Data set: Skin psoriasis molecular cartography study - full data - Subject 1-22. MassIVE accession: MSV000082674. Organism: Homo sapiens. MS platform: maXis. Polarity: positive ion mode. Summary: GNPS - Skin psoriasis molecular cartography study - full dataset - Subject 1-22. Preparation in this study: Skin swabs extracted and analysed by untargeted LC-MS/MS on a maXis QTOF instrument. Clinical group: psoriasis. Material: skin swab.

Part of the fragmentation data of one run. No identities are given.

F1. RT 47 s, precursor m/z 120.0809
peak_mz	120.0811	103.0586
relative abundance	100	12

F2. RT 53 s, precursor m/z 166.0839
peak_mz	166.0867	120.0814	121.0834	131.0464	103.0566	124.0913	149.0639
relative abundance	100	82	13	6	6	5	4

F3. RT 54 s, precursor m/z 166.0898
peak_mz	166.0870	120.0799	121.0835	162.0054	124.0902	149.0583	100.9355	151.0942
relative abundance	100	68	11	4	4	4	3	2

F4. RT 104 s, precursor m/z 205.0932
peak_mz	188.0707	145.0828	146.0578	130.0660	189.0798	170.0597	158.9539	182.9795	163.0040	119.9447
relative abundance	100	11	10	9	9	8	8	6	2	2

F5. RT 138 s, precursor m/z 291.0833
peak_mz	165.0608	139.0379	123.0437	207.0645	119.0434	175.0776	160.0622	231.1720	140.0460	87.9265	205.0869	133.9642
relative abundance	100	94	68	26	24	24	24	17	15	15	12	11

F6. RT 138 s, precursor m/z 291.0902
peak_mz	123.0452	139.0369	151.0416	165.0644	95.0848	166.0521	207.0590	141.0431	139.0162	161.0620	273.0803	119.0448	153.0463	165.0465
relative abundance	100	86	35	26	24	22	22	20	19	19	19	18	17	17

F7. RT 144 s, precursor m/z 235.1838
peak_mz	235.1817	86.1002	137.0591	199.0900
relative abundance	100	7	4	2

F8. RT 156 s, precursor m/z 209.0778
peak_mz	209.0757	193.1398	184.9714	143.9968	93.0723	152.0038	168.0757
relative abundance	100	23	20	18	17	13	12

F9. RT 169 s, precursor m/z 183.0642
peak_mz	183.0627	140.0449	85.1029	115.9823	127.0687	155.0703	154.0883	141.9561	159.9668	161.9746	97.9654
relative abundance	100	47	30	20	17	16	15	15	14	12	11

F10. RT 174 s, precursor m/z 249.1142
peak_mz	249.1146	218.0950	221.1204	183.0683	208.9930	156.0584	204.0828	205.0883	208.1257	170.0750	177.0857	232.2109	131.0680	161.0963
relative abundance	100	14	14	12	12	11	10	10	10	9	9	9	8	8

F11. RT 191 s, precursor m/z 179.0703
peak_mz	179.0716	161.0593
relative abundance	100	26

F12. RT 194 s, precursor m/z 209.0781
peak_mz	209.0815	177.0662	164.0369	194.0582	166.0616	91.0573	125.0284	181.0532	145.0223	192.0742	151.0048
relative abundance	100	12	9	7	7	7	7	6	6	6	4

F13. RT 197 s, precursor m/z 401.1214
peak_mz	401.1233	225.1137	327.1245	280.1078	178.0344	173.0569	181.0472	296.2271	264.0959	259.0563	382.9839	229.0478	399.2427	127.0729
relative abundance	100	17	16	16	15	14	14	13	12	12	10	10	10	9

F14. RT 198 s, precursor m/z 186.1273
peak_mz	163.1145	186.1308	181.1259	145.1018	163.9727	143.1058	161.9624	128.9575	116.9949	121.0644	164.1094
relative abundance	100	46	30	23	14	14	13	11	9	6	5

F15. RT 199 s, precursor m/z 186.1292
peak_mz	186.1290	163.1134	181.1242	120.0459	146.1137	145.1031	183.1276	183.9676
relative abundance	100	77	27	9	7	6	6	5

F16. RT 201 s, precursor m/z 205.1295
peak_mz	205.1267	178.1198	169.0800
relative abundance	100	19	8

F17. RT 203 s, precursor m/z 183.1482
peak_mz	183.1471	156.1411	159.9705	177.9760	97.9688
relative abundance	100	62	10	8	6

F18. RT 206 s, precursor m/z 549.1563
peak_mz	549.1516	181.0489	505.2942	180.9959	531.9879	473.1289	115.9608	534.1414	416.1657	533.9763	307.1134	497.0233	254.9636	337.1310
relative abundance	100	11	9	8	8	7	7	7	6	6	6	5	5	5

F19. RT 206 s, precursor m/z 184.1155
peak_mz	184.1147	163.1149	159.9736	181.1255	113.0582	153.0572	145.1055	155.0707	156.1371	131.9724	126.0482	143.0859	161.0950	179.1076
relative abundance	100	35	25	15	13	12	11	11	10	10	10	10	9	8

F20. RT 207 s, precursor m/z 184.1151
peak_mz	184.1168	161.0970	162.1010	179.1101	95.0470	159.9687	111.0421	123.1200	163.1142	167.1456	140.1082	105.0682	156.1314	181.1245
relative abundance	100	51	16	15	13	13	13	13	10	10	9	8	8	6

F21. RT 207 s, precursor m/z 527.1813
peak_mz	181.0503	343.0979	185.0809	199.0579	365.2589	325.0869	344.1040	525.2964	166.0913	278.0851	313.2192	377.0897	237.1229	247.0924
relative abundance	100	28	26	22	7	6	6	6	6	5	5	5	5	4

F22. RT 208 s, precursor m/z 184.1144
peak_mz	184.1141	161.1030	143.0955	156.9594	163.1154	177.9521	181.1205	162.1019	179.1120
relative abundance	100	42	30	18	17	14	13	10	8

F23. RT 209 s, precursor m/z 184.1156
peak_mz	184.1135	161.0998	179.1087	162.1093	163.1149	156.1405	98.9698	165.0913	143.0854	157.1355	159.9651	170.0612	99.0685	144.9636
relative abundance	100	56	34	16	14	14	11	10	10	9	9	9	8	8

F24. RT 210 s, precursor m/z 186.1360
peak_mz	163.1114	181.1235	127.0967	151.1063	93.0296	182.1307	170.0772	162.0058	139.1094	179.9739	121.0622	181.7935	163.9331	168.0734
relative abundance	100	49	25	16	12	11	10	8	7	7	7	4	3	3

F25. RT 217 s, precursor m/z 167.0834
peak_mz	167.0852	165.0667	144.0047	84.9595	153.0625	150.1002	121.1033	152.0976	141.0224	162.0081	128.1717
relative abundance	100	36	20	20	11	11	10	10	6	6	3

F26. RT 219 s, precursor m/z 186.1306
peak_mz	163.1140	186.1307	181.1225	99.0628	145.1037	127.0907	97.0648	181.9537	177.0144	149.0905	100.0755	167.0993	164.1131
relative abundance	100	80	37	22	17	15	9	8	7	6	6	4	4

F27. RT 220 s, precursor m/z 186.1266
peak_mz	163.1135	186.1294	117.9820	127.0937	93.0705	100.0644	102.9696	146.1045	85.9643	144.9986	145.1051	164.1202	93.0315	141.0940
relative abundance	100	83	21	19	17	17	16	15	15	14	14	13	12	12

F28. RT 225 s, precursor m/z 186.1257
peak_mz	163.1147	145.1036	181.1262	164.1204	182.1248	95.0149	127.0972	75.0277	94.0421	135.0822	99.0675	177.9825	107.0532	93.0341
relative abundance	100	18	14	12	11	7	6	6	6	5	5	4	4	4

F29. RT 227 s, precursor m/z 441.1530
peak_mz	441.1475	330.2319	155.0631	155.0002	403.2906	320.1002	264.0195	241.0129	301.1244	414.1479	439.2619	425.2581	376.0648	373.2348
relative abundance	100	22	20	17	15	15	14	13	13	11	11	11	10	10

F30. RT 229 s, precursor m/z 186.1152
peak_mz	163.1135	181.1234	164.1193	149.0952	183.1279	114.9712	181.9525	125.0661	105.0701	79.0216	148.9781	145.1080	99.0620	115.0641
relative abundance	100	26	7	7	7	6	6	6	6	6	5	5	5	5
